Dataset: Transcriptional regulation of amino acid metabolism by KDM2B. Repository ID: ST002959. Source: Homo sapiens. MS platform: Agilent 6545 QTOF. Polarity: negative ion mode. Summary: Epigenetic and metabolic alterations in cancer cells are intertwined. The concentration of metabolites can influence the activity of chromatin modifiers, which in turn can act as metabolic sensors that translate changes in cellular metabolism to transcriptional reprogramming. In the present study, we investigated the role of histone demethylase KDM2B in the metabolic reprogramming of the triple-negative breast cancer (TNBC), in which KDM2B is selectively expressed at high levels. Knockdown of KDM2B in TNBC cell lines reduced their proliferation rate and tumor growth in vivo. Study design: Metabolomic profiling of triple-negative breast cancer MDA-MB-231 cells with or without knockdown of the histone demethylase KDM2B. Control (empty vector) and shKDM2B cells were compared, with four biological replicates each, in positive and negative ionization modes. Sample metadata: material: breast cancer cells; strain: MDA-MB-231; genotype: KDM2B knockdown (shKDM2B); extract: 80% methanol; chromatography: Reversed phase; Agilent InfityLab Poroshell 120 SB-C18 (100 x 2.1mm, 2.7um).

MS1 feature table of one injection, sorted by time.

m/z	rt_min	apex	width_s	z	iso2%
287.1866	13.01	4.8e4	6	-	-
357.1750	13.01	4.8e4	7	-	-
531.2455	13.01	4.1e4	5	-	-
477.0378	13.02	8.6e4	7	-	-
252.9895	13.02	6.6e4	7	-	-
161.0445	13.03	6.2e4	24	-	-
338.9886	13.04	1.2e5	46	-	-
301.1663	13.05	1.3e5	5	1	-
250.9944	13.05	1.1e5	5	-	-
259.1916	13.05	4.6e4	4	-	-
299.1869	13.05	9.6e4	12	-	-
310.9944	13.05	5.5e4	20	-	-
273.1710	13.06	2.0e5	5	1	-
431.0155	13.06	1.2e5	11	-	-
399.0089	13.06	1.0e5	6	-	-
461.0443	13.06	9.8e4	81	-	-
363.0083	13.06	9.8e4	107	-	-
317.0029	13.06	9.7e4	91	-	-
304.2133	13.06	7.0e4	5	-	-
549.0002	13.06	5.7e4	4	-	-
228.9897	13.07	4.3e4	123	-	-
318.1458	13.09	2.2e5	4	-	-
417.0180	13.09	1.6e5	136	-	-
223.1338	13.09	1.1e5	5	1	-
611.0375	13.09	3.9e4	5	-	-
577.0312	13.11	1.1e5	89	-	-
344.9973	13.11	1.0e5	67	-	-
377.0038	13.11	9.6e4	3	-	-
303.0566	13.11	7.8e4	7	-	-
524.2452	13.11	7.4e4	4	-	-
432.2317	13.11	7.2e4	5	-	-
313.1480	13.11	6.6e4	6	-	-
164.9264	13.11	5.9e4	5	-	-
188.9323	13.13	4.8e4	14	-	-
483.0081	13.15	1.9e5	128	-	-
479.0338	13.15	1.3e5	107	-	-
425.0063	13.15	9.1e4	6	-	-
245.0018	13.15	8.6e4	3	-	-
573.0188	13.15	5.9e4	54	-	-
455.0148	13.16	3.3e5	118	1	-
393.0181	13.16	1.1e5	86	-	-
493.0492	13.16	8.2e4	23	-	-
349.0107	13.16	7.9e4	14	-	-
224.9942	13.16	5.1e4	7	-	-
440.9991	13.17	2.3e5	96	-	-
451.0387	13.17	2.2e5	117	-	-
435.0082	13.17	1.7e5	124	-	-
545.0266	13.17	1.0e5	90	1	-
288.0350	13.17	9.4e4	278	-	-
347.0133	13.17	8.0e4	4	-	-
472.2241	13.17	7.7e4	4	-	-
488.2378	13.17	4.1e4	5	-	-
795.5041	13.18	3.4e5	4	1	12
785.4751	13.18	3.1e5	5	1	39
437.2403	13.18	1.5e5	5	1	-
376.9854	13.18	1.4e5	12	-	-
361.0102	13.18	1.4e5	54	-	-
575.0155	13.18	7.4e4	33	-	-
488.9998	13.18	7.0e4	27	-	-
1171.7570	13.18	4.4e4	3	-	-
136.9087	13.18	4.2e4	228	-	-
1170.7552	13.18	3.8e4	4	-	-
168.8352	13.18	3.6e4	11	-	-
278.0570	13.18	3.6e4	9	-	-
162.8379	13.20	2.8e5	28	-	-
513.0186	13.20	1.1e5	110	-	-
180.8987	13.20	8.9e4	402	-	-
487.0200	13.21	3.0e5	112	-	-
501.0372	13.21	2.0e5	105	-	-
431.0325	13.21	1.2e5	52	-	-
531.0103	13.21	1.2e5	59	-	-
406.9963	13.21	1.1e5	79	-	-
527.0344	13.21	1.0e5	65	-	-
255.1604	13.21	9.2e4	5	-	-
359.2553	13.21	6.7e4	4	-	-
501.1886	13.21	6.6e4	7	1	-
215.0417	13.21	6.5e4	268	-	-
310.9944	13.21	4.8e4	11	-	-
615.0291	13.21	4.1e4	57	-	-
431.2283	13.22	2.9e5	5	-	-
283.1012	13.22	2.4e5	5	1	-
447.0271	13.22	1.7e5	101	-	-
322.9934	13.22	1.4e5	15	-	-
421.0118	13.22	1.4e5	165	-	-
411.0078	13.22	1.1e5	117	-	-
591.0472	13.22	6.3e4	71	-	-
97.7191	13.23	4.2e4	10	-	-
337.0093	13.24	1.4e5	30	-	-
481.0306	13.24	1.2e5	15	-	-
511.0399	13.24	1.2e5	82	-	-
463.0037	13.24	9.5e4	16	-	-
623.0563	13.24	3.9e4	8	-	-
465.0179	13.25	2.1e5	131	-	-
515.0159	13.25	1.7e5	109	-	-
370.9946	13.25	1.4e5	75	-	-
285.1705	13.25	1.0e5	4	1	-
477.0181	13.25	1.0e5	86	-	-
563.0169	13.25	9.2e4	72	-	-
350.0526	13.25	9.2e4	182	-	-
293.0456	13.25	5.4e4	18	-	-
